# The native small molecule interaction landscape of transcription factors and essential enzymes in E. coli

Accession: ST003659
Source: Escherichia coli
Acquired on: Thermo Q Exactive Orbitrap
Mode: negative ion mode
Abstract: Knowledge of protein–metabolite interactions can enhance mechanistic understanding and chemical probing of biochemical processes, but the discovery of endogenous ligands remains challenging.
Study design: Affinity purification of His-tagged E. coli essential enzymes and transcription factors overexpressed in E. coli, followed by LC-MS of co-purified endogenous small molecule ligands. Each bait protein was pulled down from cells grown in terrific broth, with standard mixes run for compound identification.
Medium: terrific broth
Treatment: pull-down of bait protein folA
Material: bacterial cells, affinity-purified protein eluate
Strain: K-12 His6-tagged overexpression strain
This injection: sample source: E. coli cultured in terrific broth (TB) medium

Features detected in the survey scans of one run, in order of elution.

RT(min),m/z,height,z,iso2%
1.35,223.028,4.0e4,-,-
1.36,284.867,1.1e5,-,-
1.36,136.961,7.8e4,-,-
1.36,350.838,6.3e4,-,-
1.36,161.117,4.7e4,-,-
1.38,244.874,1.1e5,-,-
1.38,145.086,6.6e4,-,-
1.38,149.023,3.5e4,-,-
1.38,324.859,3.4e4,-,-
1.40,1032.645,4.0e4,-,-
1.44,139.002,3.5e4,-,-
1.47,159.101,5.5e4,-,-
1.47,248.973,3.4e4,-,-
1.47,206.897,2.8e4,-,-
1.49,167.037,5.0e4,-,-
1.49,116.070,4.8e4,-,-
1.49,325.293,3.0e4,-,-
1.51,189.076,4.6e4,-,-
1.51,229.071,3.2e4,-,-
1.51,215.055,3.1e4,-,-
1.51,241.976,2.9e4,-,-
1.51,273.098,2.8e4,-,-
1.51,255.087,2.5e4,-,-
1.53,214.108,1.3e5,-,-
1.53,125.899,1.1e5,-,-
1.53,277.129,1.0e5,-,-
1.53,133.049,9.1e4,-,-
1.53,245.102,6.7e4,-,-
1.53,198.040,5.4e4,-,-
1.53,219.087,5.3e4,-,-
1.53,217.071,4.7e4,-,-
1.53,289.129,4.5e4,-,-
1.53,259.118,4.5e4,-,-
1.53,200.055,4.5e4,-,-
1.53,214.832,4.4e4,-,-
1.53,212.834,4.1e4,-,-
1.53,261.134,4.0e4,-,-
1.53,247.082,3.5e4,-,-
1.53,169.848,3.1e4,-,-
1.53,143.914,2.2e4,-,-
1.57,147.019,7.1e4,-,-
1.61,126.091,4.7e4,-,-
1.63,156.920,6.4e4,-,-
1.63,152.034,5.0e4,-,-
1.63,168.029,3.1e4,-,-
1.65,180.951,2.1e4,-,-
1.65,190.980,2.0e4,-,-
1.72,125.899,6.1e4,-,-
1.72,285.134,1.6e4,-,-
1.72,653.794,1.6e4,-,-
1.78,1056.648,1.7e4,-,-
1.80,786.749,1.6e4,-,-
1.82,111.019,4.9e4,-,-
1.82,109.028,1.7e4,-,-
1.82,207.102,1.5e4,-,-
1.84,241.071,1.3e4,-,-
1.89,176.894,1.5e4,-,-
1.91,306.859,2.5e4,-,-
1.93,201.149,1.6e4,-,-
1.95,640.779,1.6e4,-,-
1.95,211.170,1.6e4,-,-
1.99,673.765,1.6e4,-,-
1.99,117.044,1.3e4,-,-
1.99,179.091,1.3e4,-,-
1.99,726.748,1.3e4,-,-
2.01,620.783,1.7e4,-,-
2.01,946.663,1.5e4,-,-
2.01,142.899,1.4e4,-,-
2.01,107.016,1.4e4,-,-
2.03,146.081,3.4e4,-,-
2.03,840.698,2.0e4,-,-
2.06,178.933,5.2e4,-,-
2.06,269.176,1.6e4,-,-
2.08,204.912,5.8e4,-,-
2.08,134.046,1.2e4,-,-
2.10,310.877,4.2e4,-,-
2.10,247.170,1.5e4,-,-
2.10,239.059,1.4e4,-,-
2.10,272.899,1.0e4,-,-
2.12,562.798,1.8e4,-,-
2.12,150.063,1.4e4,-,-
2.14,244.905,7.5e4,-,-
2.14,138.940,3.0e4,-,-
2.14,456.834,2.2e4,-,-
2.14,408.854,2.2e4,-,-
2.14,628.770,1.9e4,-,-
2.14,182.930,1.8e4,-,-
2.14,309.171,1.3e4,-,-
2.16,350.870,4.2e4,-,-
2.16,242.883,1.5e4,-,-
2.18,244.985,1.7e4,-,-
2.18,167.107,1.4e4,-,-
2.18,284.898,1.4e4,-,-
2.18,160.948,1.4e4,-,-
2.18,107.016,1.1e4,-,-
2.21,416.842,3.8e4,-,-
2.23,116.958,2.8e4,-,-
2.23,293.175,1.8e4,-,-
2.23,149.096,1.3e4,-,-
2.23,216.903,1.1e4,-,-
2.25,285.271,1.3e4,-,-
2.27,118.050,2.9e4,-,-
2.27,121.069,1.5e4,-,-
2.27,205.086,1.3e4,-,-
2.29,270.812,8.9e4,-,-
2.29,522.806,2.3e4,-,-
2.29,130.925,2.2e4,-,-
2.29,200.941,1.4e4,-,-
2.29,298.246,1.3e4,-,-
2.29,241.071,1.2e4,-,-
2.29,134.023,1.2e4,-,-
2.29,208.934,1.1e4,-,-
2.29,231.175,9.5e3,-,-
2.31,320.872,1.6e4,-,-
2.36,137.096,1.6e4,-,-
2.36,149.079,1.5e4,-,-
2.36,120.080,1.3e4,-,-
2.36,107.049,1.3e4,-,-
2.36,168.029,1.1e4,-,-
2.38,134.922,1.4e4,-,-
2.38,147.044,1.1e4,-,-
2.40,492.808,1.4e4,-,-
2.42,346.852,2.1e4,-,-
2.42,282.875,1.1e4,-,-
2.44,125.899,1.7e4,-,-
2.44,558.780,1.6e4,-,-
2.46,215.905,3.4e4,-,-
2.49,240.887,3.3e4,-,-
2.49,214.908,2.7e4,-,-
2.49,452.817,1.6e4,-,-
2.49,193.923,1.6e4,-,-
2.51,281.878,2.6e4,-,-
2.51,200.894,2.1e4,-,-
2.51,236.173,1.0e4,-,-
2.53,116.961,9.6e3,-,-
2.55,223.097,1.4e4,-,-
2.57,280.880,2.6e4,-,-
2.57,309.170,1.2e4,-,-
2.61,125.899,1.7e4,-,-
2.63,134.060,1.1e4,-,-
2.66,321.870,1.7e4,-,-
2.66,216.903,9.5e3,-,-
2.66,145.040,9.0e3,-,-
2.68,178.071,5.0e4,-,-
2.68,109.941,1.1e4,-,-
2.68,287.113,9.5e3,-,-
2.72,134.045,1.4e4,-,-
2.72,251.128,1.3e4,-,-
2.72,186.157,1.2e4,-,-
2.72,214.188,1.1e4,-,-
2.72,285.271,1.1e4,-,-
2.72,239.201,1.1e4,-,-
2.74,149.933,1.5e4,-,-
2.74,281.139,1.3e4,-,-
2.74,168.102,1.3e4,-,-
2.74,153.966,1.1e4,-,-
2.76,192.925,1.9e4,-,-
2.78,196.097,1.1e4,-,-
2.81,180.841,1.1e4,-,-
2.81,147.044,1.1e4,-,-
2.81,200.136,1.1e4,-,-
2.83,125.898,2.7e4,-,-
2.83,123.055,1.2e4,-,-
2.83,242.103,1.0e4,-,-
2.83,138.909,9.9e3,-,-
2.85,386.845,1.8e4,-,-
2.85,129.029,1.2e4,-,-
2.85,193.050,1.2e4,-,-
2.87,169.069,1.7e4,-,-
2.87,204.087,1.3e4,-,-
2.89,137.096,1.4e4,-,-
2.89,1281.973,1.4e4,-,-
2.89,186.120,1.2e4,-,-
2.91,189.127,1.7e4,-,-
2.91,298.246,1.3e4,-,-
2.91,269.103,1.2e4,-,-
2.91,116.024,1.0e4,-,-
2.96,297.959,1.1e4,-,-
2.98,350.838,1.2e4,-,-
2.98,492.808,1.2e4,-,-
2.98,160.068,1.1e4,-,-
3.00,224.077,3.4e4,-,-
3.00,178.079,1.2e4,-,-
3.00,134.060,1.1e4,-,-
3.00,123.027,1.1e4,-,-
3.02,132.065,1.5e4,-,-
3.02,161.081,1.2e4,-,-
3.04,249.097,1.4e4,-,-
3.06,283.118,1.4e4,-,-
3.06,123.055,1.4e4,-,-
3.06,148.039,1.2e4,-,-
3.08,300.018,2.3e4,-,-
3.10,269.077,3.4e4,-,-
3.10,157.032,3.1e4,-,-
3.10,226.108,1.5e4,-,-
3.10,239.201,1.3e4,-,-
3.10,157.013,1.2e4,-,-
3.13,258.134,1.6e4,-,-
3.13,193.050,1.3e4,-,-
3.17,114.055,3.1e4,-,-
3.17,141.029,1.7e4,-,-
3.17,250.144,1.5e4,-,-
3.17,277.144,1.2e4,-,-
3.17,237.113,1.1e4,-,-
3.19,116.024,1.4e4,-,-
3.19,117.044,1.2e4,-,-
3.21,240.123,1.7e4,-,-
3.21,263.113,1.4e4,-,-
3.21,239.060,1.3e4,-,-
3.23,162.076,2.7e4,-,-
3.23,270.215,1.7e4,-,-
3.23,223.097,1.6e4,-,-
3.25,242.103,1.9e4,-,-
3.25,216.095,1.5e4,-,-
3.25,144.029,1.4e4,-,-
3.25,193.034,1.1e4,-,-
3.28,125.034,1.9e4,-,-
3.30,149.096,1.3e4,-,-
3.32,161.063,1.5e4,-,-
3.32,157.013,1.4e4,-,-
3.32,281.139,1.2e4,-,-
3.34,125.899,7.3e4,-,-
3.34,215.111,4.3e4,-,-
3.34,314.033,1.9e4,-,-
3.34,210.040,1.5e4,-,-
3.34,233.924,1.4e4,-,-
3.34,154.013,1.4e4,-,-
3.36,261.098,1.6e4,-,-
3.36,148.039,1.4e4,-,-
3.38,196.024,1.6e4,-,-
3.38,313.931,1.4e4,-,-
3.38,199.006,1.4e4,-,-
3.38,233.190,1.3e4,-,-
3.40,235.118,2.3e4,-,-
3.40,225.185,1.9e4,-,-
3.40,226.108,1.4e4,-,-
3.40,285.098,1.4e4,-,-
3.40,242.212,1.2e4,-,-
3.43,230.103,5.7e4,-,-
3.43,189.127,1.4e4,-,-
3.45,150.956,2.0e4,-,-
3.45,179.019,1.2e4,-,-
3.47,188.092,3.0e4,-,-
3.47,222.040,1.9e4,-,-
3.47,196.061,1.8e4,-,-
3.47,281.160,1.6e4,-,-
3.47,239.060,1.4e4,-,-
3.49,255.160,1.6e4,-,-
3.49,195.050,1.4e4,-,-
3.51,480.852,1.2e4,-,-
3.53,237.134,2.0e4,-,-
3.53,245.139,1.3e4,-,-
3.55,150.063,1.4e4,-,-
3.55,144.054,1.4e4,-,-
3.57,125.899,8.8e4,-,-
3.57,256.082,2.8e4,-,-
3.57,303.144,2.5e4,-,-
3.57,305.124,2.0e4,-,-
3.57,215.055,1.8e4,-,-
3.57,227.986,1.5e4,-,-
3.57,231.123,1.3e4,-,-
3.60,107.016,2.0e4,-,-
3.62,299.113,1.5e4,-,-
3.62,236.173,1.1e4,-,-
3.64,312.914,1.4e4,-,-
3.64,132.065,1.4e4,-,-
3.66,128.070,2.3e4,-,-
3.66,149.079,1.8e4,-,-
3.66,271.228,1.7e4,-,-
3.66,167.107,1.5e4,-,-
3.68,113.034,3.4e4,-,-
3.70,291.145,5.7e4,-,-
3.70,319.139,1.9e4,-,-
3.70,212.092,1.6e4,-,-
3.70,270.135,1.6e4,-,-
3.70,116.042,1.5e4,-,-
3.70,192.066,1.3e4,-,-
3.70,117.045,1.3e4,-,-
3.72,293.124,3.1e4,-,-
3.72,328.049,2.2e4,-,-
3.72,148.039,1.5e4,-,-
3.72,152.985,1.4e4,-,-
3.72,186.120,1.2e4,-,-
3.75,167.034,5.5e4,-,-
3.75,226.071,1.8e4,-,-
3.75,158.992,1.8e4,-,-
3.75,350.838,1.5e4,-,-
3.77,152.070,2.2e4,-,-
3.77,211.169,1.7e4,-,-
3.77,329.160,1.3e4,-,-
3.79,257.239,1.9e4,-,-
3.79,224.077,1.7e4,-,-
3.79,1381.967,1.7e4,-,-
3.79,165.091,1.6e4,-,-
3.79,355.340,1.6e4,-,-
3.79,189.127,1.5e4,-,-
3.79,245.139,1.4e4,-,-
3.81,226.994,3.7e4,-,-
3.81,239.067,2.7e4,-,-
3.81,275.150,2.4e4,-,-
3.81,307.139,2.1e4,-,-
3.81,174.949,2.1e4,-,-
3.81,195.029,1.8e4,-,-
3.81,193.049,1.7e4,-,-
3.81,300.018,1.4e4,-,-
3.83,269.077,1.9e4,-,-
3.83,363.166,1.6e4,-,-
3.83,201.149,1.5e4,-,-
3.83,214.942,1.3e4,-,-
3.85,247.170,2.6e4,-,-
3.85,161.063,1.5e4,-,-
3.85,309.170,1.3e4,-,-
3.87,335.171,1.3e5,1,-
3.87,334.150,5.1e4,-,-
3.87,171.011,2.4e4,-,-
3.87,180.998,1.5e4,-,-
3.87,169.069,1.4e4,-,-
3.87,312.914,1.1e4,-,-
3.89,187.115,1.9e4,-,-
3.92,270.215,1.5e4,-,-
3.92,211.060,1.4e4,-,-
3.94,317.124,2.0e4,-,-
3.96,235.097,1.6e4,-,-
3.98,186.084,1.5e4,-,-
4.00,202.108,4.0e4,-,-
4.00,109.039,2.1e4,-,-
4.00,223.097,1.4e4,-,-
4.00,116.893,1.3e4,-,-
4.02,125.899,1.1e5,-,-
4.02,351.166,3.5e4,-,-
4.02,325.165,3.2e4,-,-
4.02,307.139,1.6e4,-,-
4.04,170.031,1.7e4,-,-
4.04,250.071,1.4e4,-,-
4.07,166.123,3.4e4,-,-
4.07,144.990,1.5e4,-,-
4.07,402.883,1.5e4,-,-
4.09,163.039,4.2e4,-,-
4.09,210.113,3.6e4,-,-
4.09,349.186,2.8e4,-,-
4.09,313.931,1.7e4,-,-
4.11,253.082,1.1e5,-,-
4.11,137.096,1.7e4,-,-
4.11,215.009,1.4e4,-,-
4.13,309.170,4.3e4,-,-
4.13,214.144,3.0e4,-,-
4.13,299.113,1.8e4,-,-
4.13,341.288,1.7e4,-,-
4.15,287.150,1.9e4,-,-
4.17,350.838,1.8e4,-,-
4.19,181.013,1.5e4,-,-
4.21,170.035,2.6e4,-,-
4.21,405.212,2.2e4,-,-
4.21,270.215,1.6e4,-,-
4.21,255.160,1.5e4,-,-
4.24,154.964,1.6e4,-,-
4.24,285.098,1.6e4,-,-
4.24,219.050,1.3e4,-,-
4.24,138.909,1.3e4,-,-
4.26,393.213,6.2e4,-,-
4.26,311.186,4.9e4,-,-
4.26,247.170,1.3e4,-,-
4.28,116.938,2.1e4,-,-
4.28,330.308,1.8e4,-,-
4.28,209.118,1.8e4,-,-
4.28,133.065,1.4e4,-,-
4.30,121.031,5.6e4,-,-
4.30,121.069,1.5e4,-,-
4.30,178.976,1.3e4,-,-
4.32,194.045,9.0e4,-,-
4.32,227.004,2.2e4,-,-
4.32,195.029,1.6e4,-,-
4.32,168.022,1.4e4,-,-
4.32,147.047,1.4e4,-,-
4.34,1381.969,1.6e4,-,-
4.34,116.042,1.3e4,-,-
4.36,118.941,1.4e4,-,-
4.38,194.988,2.4e4,-,-
4.38,213.025,1.6e4,-,-
4.38,189.127,1.4e4,-,-
4.41,281.139,2.1e4,-,-
4.41,245.139,1.8e4,-,-
4.41,167.107,1.4e4,-,-
4.43,181.013,1.9e4,-,-
4.43,327.145,1.7e4,-,-
4.43,130.991,1.6e4,-,-
4.43,211.060,1.4e4,-,-
4.43,311.150,1.2e4,-,-
4.47,198.113,9.9e4,-,-
4.47,161.035,1.9e4,-,-
4.47,139.050,1.8e4,-,-
4.49,154.122,2.0e4,-,-
4.49,182.008,1.9e4,-,-
4.49,350.838,1.7e4,-,-
4.49,409.207,1.7e4,-,-
4.51,235.072,4.5e4,-,-
4.51,391.197,2.3e4,-,-
4.51,109.039,1.7e4,-,-
4.53,134.046,1.5e4,-,-
4.53,293.175,1.5e4,-,-
